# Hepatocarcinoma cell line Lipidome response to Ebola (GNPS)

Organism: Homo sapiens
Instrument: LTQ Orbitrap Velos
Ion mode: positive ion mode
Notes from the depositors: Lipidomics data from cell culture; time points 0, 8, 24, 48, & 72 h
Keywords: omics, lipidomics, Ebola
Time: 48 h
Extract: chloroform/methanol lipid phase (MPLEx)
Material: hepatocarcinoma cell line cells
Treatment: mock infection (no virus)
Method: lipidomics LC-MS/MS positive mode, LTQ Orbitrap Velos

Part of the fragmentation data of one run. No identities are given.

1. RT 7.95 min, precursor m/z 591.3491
313.2661   0.04
327.2628   0.04
391.3361   0.04
403.2701   0.07
405.3832   0.06
417.4209   0.05
419.3680   0.06
433.4659   0.04
459.2246   0.05
461.3750   0.19
489.4687   0.05
491.4143   0.08
493.2490   0.07
502.7992   0.04
503.4922   0.10
515.3766   0.08
517.3651   0.06
527.7076   0.04
529.5004   0.08
531.4174   0.17
533.3896   0.19
545.4522   0.05
547.2540   0.07
555.6554   0.09
556.4410   0.05
572.6245   0.17
573.5029   1.00
574.4589   0.51

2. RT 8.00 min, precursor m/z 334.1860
97.1087   0.21
113.1248   0.09
119.1474   0.05
122.9162   0.15
138.9796   0.05
143.1589   0.04
151.1907   0.03
155.0977   0.08
157.1642   0.09
163.1613   0.04
167.1601   0.16
171.1208   0.15
177.1429   0.04
180.1293   0.04
188.0360   0.05
203.2029   0.06
208.2382   0.04
227.1627   0.04
234.2410   0.04
267.2589   0.04
274.1556   0.07
276.2677   0.14
289.0317   0.09
299.2824   0.06
305.8600   0.04
316.2713   0.51
317.2252   1.00
325.3140   0.06

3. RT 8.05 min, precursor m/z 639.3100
147.1175   0.01
337.0244   0.04
338.0276   0.03
339.0290   0.02
393.0871   0.06
394.0902   0.09
395.0923   0.07
469.1122   0.01
470.1223   0.03
471.1248   0.03
525.1814   0.03
526.1847   0.19
527.1872   0.31
581.2439   0.03
582.2469   0.37
583.2498   1.00
639.3127   0.14

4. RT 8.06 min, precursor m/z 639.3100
526.3029   0.03
527.3663   0.03
581.4642   0.11
582.4081   0.70
583.3220   1.00
583.9260   0.03

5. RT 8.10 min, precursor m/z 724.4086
306.9899   0.17
395.3658   0.18
436.3015   0.13
478.3723   0.17
480.2137   0.17
535.4362   0.14
551.2103   0.17
593.7203   0.23
610.3393   0.16
622.6387   0.15
635.7335   0.13
637.2057   0.13
638.3215   1.00
649.4600   0.16
663.5621   0.21
664.4523   0.47
665.7645   0.19
666.5635   0.28
675.5717   0.83
677.4099   0.18
678.5680   0.15
679.6028   0.23
680.5928   0.15
689.6104   0.45
690.6862   0.86
706.6180   0.94
707.5861   0.57
715.4930   0.18

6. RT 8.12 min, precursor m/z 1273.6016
132.0448   0.02
184.9662   0.02
236.1938   0.03
337.0249   0.04
393.0871   0.09
525.1806   0.25
581.2431   1.00
637.3044   0.25
659.7454   0.02
794.4725   0.02
813.4850   0.02
959.4523   0.02
1055.0665   0.03
1165.1105   0.02
1230.6028   0.02
1263.8193   0.02

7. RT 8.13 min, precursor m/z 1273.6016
469.1289   0.02
525.1618   0.14
581.2906   0.41
637.3447   1.00
637.9862   0.04

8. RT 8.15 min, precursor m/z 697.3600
193.1059   0.02
295.1448   0.02
337.1075   0.03
367.2482   0.03
393.3109   0.02
395.2870   0.03
435.3501   0.03
453.3560   0.04
493.4131   0.03
495.4586   0.03
507.4455   0.03
567.5201   0.10
581.3732   0.02
583.3784   0.03
603.0440   0.02
609.4393   0.04
621.5203   0.02
637.4106   1.00
638.4221   0.12
639.5766   0.04
653.7255   0.04
659.3658   0.41
660.3930   0.07
661.5981   0.04
662.5566   0.02
679.4655   0.21
680.5840   0.07
688.5109   0.04

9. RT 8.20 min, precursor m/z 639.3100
239.0466   0.01
337.0249   0.03
338.0277   0.03
339.0323   0.01
393.0863   0.05
394.0908   0.08
395.0927   0.09
470.1234   0.01
471.1253   0.03
525.1887   0.01
526.1857   0.13
527.1873   0.33
582.2469   0.18
583.2498   1.00
639.3126   0.16

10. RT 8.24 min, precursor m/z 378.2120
97.1309   0.68
99.0861   0.57
101.1033   0.28
113.1182   0.52
115.1148   0.56
125.0863   0.17
131.0615   0.10
142.1477   0.21
157.1779   0.37
171.2147   0.13
173.2242   0.10
184.2095   0.11
191.2448   0.12
195.1739   0.15
196.2079   0.11
221.1268   0.10
231.1871   0.16
237.2707   0.10
248.2113   0.41
301.2863   0.18
318.2518   0.16
321.7903   0.13
342.6972   0.15
343.3632   0.15
359.4165   0.19
360.3064   1.00
361.3145   0.63
363.2391   0.09

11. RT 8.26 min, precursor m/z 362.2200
91.0661   0.04
101.0766   0.13
113.0159   0.12
115.1270   0.09
117.1186   0.03
120.1318   0.30
121.0870   0.07
127.1058   0.04
139.1758   0.06
141.1542   0.07
157.0855   0.17
181.2303   0.08
191.2055   0.05
232.2122   0.10
233.2929   0.03
242.3060   0.15
287.1530   0.08
299.3527   0.04
302.2005   0.09
303.2434   0.04
305.3430   0.05
311.3041   0.04
327.2431   0.11
334.2552   0.08
335.0101   0.03
344.3385   0.33
345.2272   1.00
347.3045   0.03

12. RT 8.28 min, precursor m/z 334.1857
101.0739   0.32
109.1450   0.13
113.0863   0.15
115.1471   0.18
123.1372   0.16
139.1471   0.06
141.1661   0.14
149.1347   0.21
151.1154   0.10
157.1147   0.22
169.1309   0.27
171.1808   0.23
178.1346   0.07
191.1052   0.08
204.2331   0.06
215.2007   0.05
234.0499   0.05
250.2312   0.06
257.1222   0.07
259.2613   0.05
274.2394   0.10
276.2208   0.08
288.3280   0.11
298.1200   0.12
299.2486   0.23
306.2521   0.07
316.2313   0.90
317.2652   1.00

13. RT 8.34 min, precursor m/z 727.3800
120.9634   0.01
123.0412   0.05
136.9327   0.01
137.0574   0.02
155.9950   0.01
181.0829   0.02
184.0733   0.11
193.0816   0.01
193.2151   0.01
195.0998   0.04
237.1086   0.02
307.3341   0.01
310.8938   0.01
369.1821   0.10
381.1917   0.02
396.9903   0.01
555.9282   0.01
557.2034   0.04
613.2694   0.39
614.2861   0.02
628.8622   0.01
669.3310   1.00
670.3387   0.08
727.3839   0.30

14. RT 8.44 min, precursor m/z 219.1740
124.9807   0.06
135.0537   0.20
143.1713   0.03
145.1135   0.06
149.1601   0.12
157.1806   0.06
159.1556   0.76
160.0146   0.01
161.1671   0.36
173.1682   0.29
175.0860   0.07
177.0845   0.60
178.0294   0.12
191.1335   0.32
191.9631   0.03
201.1023   1.00
202.2588   0.04
203.1519   0.19

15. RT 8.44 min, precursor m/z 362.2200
97.0646   0.03
99.0441   0.02
113.0598   0.02
115.0756   0.01
119.0857   1.00
120.0891   0.57
121.0926   0.03
123.0803   0.01
240.2692   0.21
241.2724   0.38
242.2756   0.03
243.2886   0.01
356.9539   0.01

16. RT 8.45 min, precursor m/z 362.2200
95.0548   0.05
99.1027   0.14
101.1233   0.10
113.1409   0.17
115.0818   0.08
119.0717   0.42
120.0664   0.29
121.0643   0.04
141.1537   0.08
153.1233   0.05
157.1037   0.14
181.2009   0.06
201.1930   0.03
232.2263   0.06
240.2768   0.50
241.2844   0.92
242.1664   0.12
244.2331   0.03
295.2428   0.08
299.0630   0.04
300.0464   0.04
301.9789   0.09
306.2648   0.03
320.2893   0.04
326.3956   0.05
327.2747   0.14
344.4093   0.29
345.1975   1.00

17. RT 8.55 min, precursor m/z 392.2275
97.0541   0.25
101.0958   0.10
109.1221   0.15
113.0915   0.46
115.1212   0.17
123.1110   0.14
139.1356   0.08
141.0467   0.08
149.0862   0.23
150.0642   0.11
157.0870   0.25
167.0882   0.19
169.1593   0.13
171.1591   0.08
195.1474   0.07
204.2060   0.07
262.2620   0.13
279.1715   0.20
280.2628   0.24
329.2573   0.17
332.3030   0.17
333.2352   0.07
341.3061   0.10
346.3957   0.09
357.2245   0.29
373.4547   0.29
374.3083   1.00
375.2086   0.92

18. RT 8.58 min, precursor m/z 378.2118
93.1209   0.10
97.1018   0.63
113.0244   0.41
123.1375   0.35
125.1534   0.11
130.9756   0.08
137.1275   0.10
139.1540   0.11
142.1625   0.14
153.1590   0.12
157.0772   0.47
190.0973   0.09
195.1460   0.29
196.1568   0.14
231.2538   0.11
248.1375   0.44
271.3297   0.13
275.2847   0.10
289.3630   0.10
290.1862   0.11
293.2567   0.12
318.1591   0.26
332.3655   0.15
334.2544   0.11
343.1863   0.18
360.3752   1.00
361.2381   0.91
363.2920   0.08

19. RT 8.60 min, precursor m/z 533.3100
193.1181   0.04
269.7765   0.04
303.2131   0.05
329.2606   0.06
341.3338   0.05
343.2178   0.04
345.1657   0.05
347.0947   0.04
359.1873   0.06
403.2415   0.21
419.3372   0.06
439.3846   0.04
445.4066   0.17
457.3622   0.05
459.2937   0.06
461.5625   0.05
471.5364   0.10
473.3009   0.24
475.3455   0.13
487.4126   0.06
489.3224   0.06
497.5281   0.07
498.3337   0.09
503.2793   0.05
514.4359   0.12
515.4294   1.00
516.2983   0.21
524.8450   0.35

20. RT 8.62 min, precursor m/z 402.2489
123.0876   0.06
149.1633   0.03
151.1908   0.03
175.2059   0.03
177.0835   0.04
179.2290   0.03
191.2467   0.03
197.0993   0.03
255.2796   0.06
271.2042   0.05
283.3151   1.00
284.3245   0.29
289.2534   0.03
305.1500   0.04
315.2269   0.03
329.2428   0.18
343.3015   0.08
345.2471   0.06
347.2960   0.04
357.3431   0.08
359.2612   0.03
361.3823   0.07
367.3908   0.05
368.3010   0.06
375.3333   0.06
384.4165   0.08
385.3541   0.69
386.3494   0.23

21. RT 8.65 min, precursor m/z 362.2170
97.1242   0.29
99.1147   0.27
101.1031   0.14
111.0813   0.07
113.0767   0.18
115.1375   0.11
121.0724   0.05
123.0836   0.12
136.1715   0.09
137.1332   0.08
141.1878   0.07
151.0338   0.03
153.1200   0.03
157.1400   0.13
169.1709   0.04
181.2166   0.09
215.1871   0.04
232.1817   0.09
262.2319   0.04
271.2718   0.04
285.2527   0.06
295.2805   0.05
302.2063   0.07
317.2279   0.04
327.2530   0.12
344.0913   0.28
345.1521   1.00
347.0143   0.05

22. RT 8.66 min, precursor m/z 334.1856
97.0933   0.30
99.0050   0.17
101.1342   0.27
109.0632   0.14
111.1289   0.20
113.1107   0.19
115.1377   0.26
125.0863   0.07
131.0753   0.08
141.1168   0.14
148.9143   0.17
151.0880   0.07
153.0311   0.10
155.1458   0.07
157.1644   0.34
165.1346   0.11
169.1638   0.31
171.1278   0.21
204.1488   0.15
257.1389   0.16
271.2362   0.15
274.1113   0.14
283.1551   0.09
288.2610   0.09
299.1878   0.13
306.2374   0.09
316.3224   0.76
317.2784   1.00

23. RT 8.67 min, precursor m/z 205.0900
85.0928   0.04
111.1500   0.03
119.1603   0.02
121.1329   0.02
123.1519   0.07
134.1176   0.02
135.1251   0.23
145.1181   0.23
147.1560   0.13
149.1410   1.00
159.1249   0.09
161.1406   0.14
162.9770   0.22
177.1442   0.16
182.1180   0.02
186.1552   0.01
187.2246   0.42

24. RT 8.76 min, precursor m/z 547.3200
123.0971   0.06
233.1364   0.04
237.1670   0.05
251.2415   0.04
285.3224   0.05
311.3156   0.08
362.3593   0.04
391.0306   0.04
415.2929   0.05
417.2899   0.22
433.4257   0.05
445.4381   0.05
449.2412   0.04
453.3098   0.04
459.3589   0.11
471.3172   0.06
473.2640   0.09
485.5391   0.08
487.4395   0.24
488.5365   0.05
489.3298   0.11
501.4832   0.10
503.2471   0.12
511.4004   0.14
512.3025   0.08
528.8405   0.27
529.4412   1.00
530.2841   0.45

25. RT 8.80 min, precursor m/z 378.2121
81.0836   0.11
95.0710   0.27
97.1139   0.47
99.0999   0.99
101.1257   0.38
109.1165   0.20
111.1247   0.31
115.1392   0.56
123.1436   0.30
125.1603   0.11
137.1237   0.18
139.0894   0.12
141.1547   0.33
155.2020   0.25
157.0956   0.41
231.2429   0.15
247.1044   0.09
248.1960   0.43
261.2016   0.16
285.0447   0.09
289.3028   0.11
318.2820   0.27
320.3667   0.11
332.3246   0.14
342.4019   0.17
343.2668   0.16
360.4207   0.86
361.2932   1.00

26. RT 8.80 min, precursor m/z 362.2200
119.0856   1.00
120.0889   0.56
240.2689   0.18
241.2724   0.32
243.2881   0.05

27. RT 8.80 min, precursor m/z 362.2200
91.1186   0.04
92.1079   0.02
99.1335   0.01
119.0492   0.69
120.0720   0.42
121.0586   0.02
240.2805   0.50
241.3020   1.00
242.2881   0.23
243.3085   0.23
344.3244   0.02
345.2535   0.03

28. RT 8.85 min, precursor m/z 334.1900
99.1299   0.20
101.0518   0.37
109.0691   0.18
111.0570   0.18
113.0700   0.19
115.1469   0.26
123.1108   0.13
125.1034   0.07
127.1697   0.07
131.1301   0.17
149.1270   0.21
157.1649   0.19
169.1421   0.41
171.1967   0.29
187.1686   0.08
204.1876   0.11
210.1936   0.07
231.2346   0.08
244.2126   0.07
259.2095   0.06
274.2230   0.09
276.2194   0.14
289.1519   0.08
298.2282   0.09
299.2484   0.21
306.1429   0.11
316.2869   0.70
317.1686   1.00

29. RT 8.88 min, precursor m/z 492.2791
113.1382   0.10
123.1652   0.19
125.0815   0.07
141.0852   0.09
157.1136   0.19
248.0854   0.12
362.2526   0.48
403.3347   0.10
404.2420   0.10
417.3564   0.08
425.2196   0.07
429.3101   0.09
431.4961   0.07
432.3276   0.24
433.3878   0.10
434.4322   0.09
445.3509   0.08
446.4159   0.07
447.5333   0.06
448.3712   0.07
455.3253   0.10
456.3483   0.15
457.2816   0.19
473.4316   0.47
474.3865   1.00
475.3534   0.56
483.2458   0.06
483.9539   0.08

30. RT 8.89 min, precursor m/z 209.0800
113.0590   0.03
123.1415   0.04
133.1474   0.02
137.1397   0.01
139.1666   0.04
149.0189   0.78
151.1863   0.08
163.1570   0.04
165.1827   0.03
167.0133   0.48
173.1779   0.03
181.2220   0.03
182.2210   0.06
191.0855   1.00
192.2043   0.01

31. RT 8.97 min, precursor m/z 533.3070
255.2322   0.05
277.1654   0.05
291.2529   0.05
323.3064   0.05
343.3530   0.08
345.2520   0.05
347.2034   0.05
387.2577   0.06
389.2990   0.05
403.3407   0.23
405.3708   0.05
413.3532   0.05
419.2438   0.10
433.4539   0.07
445.4189   0.28
457.4046   0.09
459.4159   0.05
471.4492   0.15
473.2118   0.34
475.2710   0.14
487.4807   0.15
489.1175   0.14
497.3787   0.15
498.3549   0.08
514.4153   0.14
515.4819   1.00
516.3735   0.30
524.8421   0.22

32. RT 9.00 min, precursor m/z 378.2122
97.1155   0.47
99.0092   0.77
101.0211   0.27
111.0830   0.41
113.0477   0.48
123.1411   0.56
139.1653   0.10
141.0808   0.31
142.0639   0.13
149.1947   0.10
153.1266   0.10
155.1815   0.09
157.1029   0.46
171.1985   0.15
191.1609   0.15
195.0499   0.11
248.2284   0.51
287.2127   0.13
290.3361   0.13
301.1980   0.11
304.0641   0.10
315.0307   0.12
318.0840   0.35
332.3907   0.11
334.3836   0.12
336.2995   0.12
360.2335   1.00
361.2068   0.99

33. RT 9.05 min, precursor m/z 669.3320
123.0417   0.01
181.0263   0.18
189.0316   0.03
227.0475   0.03
231.0784   0.01
239.0473   0.01
241.0626   0.01
245.0942   0.08
257.0574   0.01
283.1097   0.11
295.1097   0.02
297.1254   0.01
313.1203   0.30
327.1362   0.01
339.1723   0.03
353.1880   0.03
369.1829   1.00
383.1987   0.03
501.1442   0.03
557.2072   0.53
613.2693   0.94
669.3312   0.43

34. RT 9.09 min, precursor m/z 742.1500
107.9131   0.06
133.0860   0.24
138.0042   0.07
156.0173   0.06
184.0733   0.11
195.0998   0.08
207.8578   0.05
241.0112   0.12
285.8964   0.07
309.2797   1.00
310.2830   0.98
413.4366   0.07
465.7767   0.08
654.1738   0.07
684.7694   0.06

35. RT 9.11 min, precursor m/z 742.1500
243.1640   0.06
253.2151   0.04
261.1819   0.05
295.2982   0.05
309.2651   0.20
310.3519   0.20
335.3289   0.04
367.3087   0.05
439.3856   0.04
469.3482   0.03
568.4400   0.04
601.1289   0.19
609.4879   0.05
611.4554   0.09
612.4767   0.08
619.2238   0.07
653.5192   0.06
667.4532   0.04
680.5807   0.05
681.6320   0.05
682.5521   0.07
683.5583   0.08
684.4960   0.06
707.5737   0.08
709.6616   0.04
723.6688   0.19
724.6257   1.00
725.3260   0.74

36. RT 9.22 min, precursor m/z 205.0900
56.9377   0.01
69.0206   0.02
89.0912   0.01
109.1478   0.13
113.0512   0.01
119.0892   0.01
121.1341   0.11
123.1502   0.03
131.0803   0.05
143.1167   0.02
147.1433   0.20
147.9042   0.01
149.0476   1.00
159.2011   0.20
161.2053   0.20
163.1050   0.42
177.1188   0.44
187.1024   0.70
188.0701   0.05

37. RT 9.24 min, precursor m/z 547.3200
417.3005   0.02
459.4453   0.02
487.3657   1.00
488.3452   0.41
489.3022   0.02
528.7770   0.03
529.4623   0.11
530.4305   0.04

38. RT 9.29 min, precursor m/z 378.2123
97.1160   0.46
99.0605   0.52
101.1389   0.30
109.1500   0.07
111.1431   0.16
113.1164   0.33
115.1379   0.39
123.1473   0.40
129.0587   0.07
131.0511   0.06
137.1671   0.13
139.0888   0.07
142.0260   0.14
151.0722   0.06
157.1094   0.27
159.2065   0.06
169.0427   0.07
180.8807   0.10
231.1308   0.11
248.1449   0.29
290.3152   0.09
300.9663   0.06
311.1891   0.06
318.3853   0.12
343.2447   0.15
360.3356   1.00
361.2207   0.71
361.8512   0.06

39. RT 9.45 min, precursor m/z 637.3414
165.0314   0.14
229.0993   0.02
239.0837   0.02
241.0629   0.08
297.1256   0.12
353.1884   0.98
393.0872   0.02
469.1555   0.02
525.2200   0.26
581.2823   1.00
637.3426   0.96

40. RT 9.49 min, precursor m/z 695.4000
97.0647   0.01
123.0417   0.02
123.0800   0.02
123.9954   0.01
133.0864   0.02
137.0581   0.01
181.0850   0.01
184.0738   0.05
209.0762   0.01
213.8810   0.01
221.1171   0.02
223.0943   0.01
230.9742   0.01
237.1125   0.02
274.8009   0.01
293.1339   0.01
353.1886   0.05
361.7086   0.01
471.6650   0.01
581.2807   0.16
637.3416   1.00
639.8630   0.01
690.7059   0.01
695.3972   0.50

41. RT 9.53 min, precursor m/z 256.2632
84.0244   0.03
111.1091   0.01
116.9282   0.02
123.0102   0.02
124.0506   0.02
126.8383   0.03
128.0385   0.01
137.0683   0.21
140.1843   0.02
160.0881   0.03
177.1791   0.02
178.1621   0.01
186.0505   0.02
194.1682   0.03
195.1682   0.03
196.2283   0.29
197.1273   0.04
198.2559   0.04
199.2168   0.04
209.0962   0.02
210.2141   0.13
211.2582   0.04
212.0292   0.02
215.0574   0.01
220.1401   0.09
221.2819   0.07
238.1339   0.54
239.1706   1.00

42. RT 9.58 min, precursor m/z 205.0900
81.1048   0.01
95.1199   0.04
97.0808   0.04
99.0376   0.01
104.0750   0.02
105.0967   0.02
107.0388   0.03
110.1073   0.02
135.0558   0.14
145.1237   0.14
147.1391   0.23
149.1306   1.00
159.1295   0.15
161.1889   0.18
163.1589   0.25
163.8782   0.02
177.1221   0.36
187.1717   0.67
188.0965   0.02
191.1095   0.03

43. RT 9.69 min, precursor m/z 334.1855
97.1196   0.44
99.1295   0.17
109.1426   0.15
111.0375   0.16
113.0558   0.23
115.0777   0.19
131.1478   0.07
141.0647   0.09
149.1407   0.13
155.1376   0.06
157.0704   0.14
167.1052   0.28
169.1513   0.24
171.1924   0.21
183.1955   0.08
187.0899   0.08
218.2257   0.07
234.1770   0.05
257.3052   0.10
260.2299   0.10
274.2299   0.29
276.2116   0.06
288.2101   0.06
292.1964   0.11
298.2047   0.06
299.2116   0.12
316.2768   0.84
317.2313   1.00

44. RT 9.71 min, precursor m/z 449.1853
99.0911   0.01
116.9967   0.02
147.0201   0.09
151.0913   0.02
165.0053   0.03
197.0606   0.01
211.1316   0.01
213.0324   0.02
243.0234   1.00
361.1663   0.03
389.3712   0.02
391.3659   0.01
393.2847   0.04
403.4190   0.01
413.2210   0.03
417.2031   0.24
430.4153   0.03
431.3597   0.12
432.1918   0.02
433.1993   0.01

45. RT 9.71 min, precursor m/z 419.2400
99.0833   0.32
109.1011   0.84
123.0809   0.69
123.1170   0.42
137.1339   0.37
149.1332   0.70
176.1397   0.36
181.0260   0.49
258.7083   0.34
307.1115   0.59
325.7040   0.32
331.1967   0.36
359.1866   0.46
401.2015   0.40
401.3087   1.00

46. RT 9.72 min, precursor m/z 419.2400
97.0503   0.03
99.0624   0.03
123.0611   0.06
151.1838   0.03
181.1077   0.04
195.2502   0.03
229.2226   0.03
265.1656   0.03
275.1959   0.06
287.2228   0.03
289.0367   0.03
293.2774   0.03
305.1712   0.06
307.1127   0.04
319.3206   0.05
331.3244   0.11
345.3549   0.04
357.3399   0.03
359.1528   0.13
361.2140   0.09
363.1351   0.25
373.3095   0.07
375.2208   0.04
377.2336   0.07
383.1780   0.12
384.2354   0.07
401.2398   1.00
402.1934   0.21

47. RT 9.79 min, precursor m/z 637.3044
315.0694   0.04
337.0560   0.28
363.1873   0.06
393.1188   1.00
413.0982   0.12
449.1696   0.09
469.1663   0.24
525.2463   0.32
581.3085   0.91

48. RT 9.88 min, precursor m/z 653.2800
99.0263   0.01
329.0977   0.09
353.0013   0.01
385.1607   0.04
409.0642   0.07
465.1268   0.01
485.0959   0.02
541.1581   0.35
597.2206   1.00
653.2838   0.74

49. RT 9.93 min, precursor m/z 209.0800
109.1389   0.01
123.1462   0.02
135.1571   0.04
149.0265   0.71
151.1530   0.05
153.1983   0.03
163.1988   0.04
165.0798   0.01
167.0729   0.45
182.2206   0.04
191.0820   1.00

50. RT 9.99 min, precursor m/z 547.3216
229.1819   0.04
305.0949   0.04
309.2133   0.05
311.2828   0.06
343.2406   0.04
345.2965   0.04
362.3797   0.04
375.2493   0.04
377.3565   0.04
403.3596   0.04
415.3203   0.04
417.1926   0.14
443.3694   0.04
447.2738   0.06
459.3034   0.10
471.4037   0.04
473.2730   0.05
485.3828   0.04
487.2787   0.16
489.2367   0.10
501.3718   0.05
503.3203   0.07
511.3583   0.10
512.4322   0.07
528.3986   0.14
529.4097   1.00
530.4516   0.46
538.5156   0.06

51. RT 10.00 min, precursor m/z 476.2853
113.0992   0.03
123.1214   0.05
157.1311   0.03
179.1122   0.03
303.2330   0.04
323.0463   0.04
329.2784   0.03
346.2132   0.04
347.2732   0.08
357.2774   0.03
363.2186   0.04
377.2220   0.05
389.2469   0.06
403.2487   0.05
415.3002   0.06
417.1638   0.22
418.3540   0.03
419.2461   0.17
421.3283   0.06
431.4262   0.08
432.7285   0.03
433.3329   0.05
435.3600   0.04
441.1293   0.12
442.2776   0.07
458.4031   0.14
459.3903   1.00
460.3088   0.30
